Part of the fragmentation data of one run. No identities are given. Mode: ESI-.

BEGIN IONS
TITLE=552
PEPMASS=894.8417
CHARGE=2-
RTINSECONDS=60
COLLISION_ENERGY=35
112.9852 999
180.9725 184
248.9597 776
316.9471 552
384.9340 358
452.9220 292
520.9089 245
588.8965 192
792.8581 154
860.8451 152
END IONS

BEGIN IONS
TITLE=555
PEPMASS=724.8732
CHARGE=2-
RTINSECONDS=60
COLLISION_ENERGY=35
112.9853 999
180.9726 187
248.9597 618
316.9470 553
384.9340 283
452.9218 273
520.9087 122
588.8961 53
656.8836 35
END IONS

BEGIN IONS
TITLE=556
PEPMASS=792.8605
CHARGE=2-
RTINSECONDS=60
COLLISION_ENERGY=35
112.9852 999
180.9725 178
248.9596 758
316.9469 522
384.9337 491
452.9215 372
520.9084 285
588.8957 138
656.8834 75
724.8704 55
END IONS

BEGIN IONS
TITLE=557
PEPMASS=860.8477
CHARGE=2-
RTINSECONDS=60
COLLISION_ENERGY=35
112.9852 999
180.9726 186
248.9597 759
316.9471 537
384.9339 322
452.9218 443
520.9086 332
588.8959 210
656.8833 87
724.8707 64
END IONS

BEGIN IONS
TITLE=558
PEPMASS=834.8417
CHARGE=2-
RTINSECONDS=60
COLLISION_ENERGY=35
112.9852 999
180.9725 160
248.9597 705
316.9471 498
384.9338 289
452.9217 203
520.9087 185
588.8959 159
656.8834 129
724.8705 119
END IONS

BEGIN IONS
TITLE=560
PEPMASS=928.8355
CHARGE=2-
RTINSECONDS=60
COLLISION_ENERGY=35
112.9853 999
180.9726 197
248.9598 792
316.9473 600
384.9340 431
452.9218 413
520.9087 559
588.8960 374
656.8835 176
724.8704 90
END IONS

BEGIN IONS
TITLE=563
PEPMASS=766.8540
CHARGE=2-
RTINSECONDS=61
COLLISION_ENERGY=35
102.9564 602
104.9535 397
112.9852 999
222.8675 444
230.8993 331
248.9596 389
290.8549 730
298.8866 392
426.8295 350
494.8165 525
END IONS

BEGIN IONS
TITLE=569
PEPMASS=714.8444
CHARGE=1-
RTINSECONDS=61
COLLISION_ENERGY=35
92.9275 480
94.9245 454
96.9216 112
102.9563 999
104.9533 135
112.9850 449
238.9307 352
268.7996 140
306.9180 342
374.9051 123
END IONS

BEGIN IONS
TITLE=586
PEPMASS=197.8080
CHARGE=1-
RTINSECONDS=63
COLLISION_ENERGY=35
160.8414 394
162.8384 999
197.8071 160
END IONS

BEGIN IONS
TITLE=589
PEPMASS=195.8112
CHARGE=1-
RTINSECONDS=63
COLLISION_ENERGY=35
158.8460 23
160.8414 999
195.8101 104
END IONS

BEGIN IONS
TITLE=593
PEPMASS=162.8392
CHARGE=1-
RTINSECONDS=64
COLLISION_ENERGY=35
44.9978 39
56.9773 12
72.0016 12
81.0648 13
94.9245 375
99.9044 13
118.9920 17
125.9295 12
134.9127 12
162.8384 999
END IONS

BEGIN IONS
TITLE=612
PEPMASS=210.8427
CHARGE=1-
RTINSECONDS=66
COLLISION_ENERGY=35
92.9274 999
94.9245 944
END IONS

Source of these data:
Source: Homo sapiens
Acquired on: Thermo Orbitrap Fusion Lumos Tribrid
Preparation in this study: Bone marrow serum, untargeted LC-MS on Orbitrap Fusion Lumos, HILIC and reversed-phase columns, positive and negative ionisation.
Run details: time: day 28 after CAR T infusion; method: reversed-phase negative; material: bone marrow serum; treatment: CD19 CAR T cell therapy; clinical group: leukemia, short-term responder to CD19 CAR T therapy
Data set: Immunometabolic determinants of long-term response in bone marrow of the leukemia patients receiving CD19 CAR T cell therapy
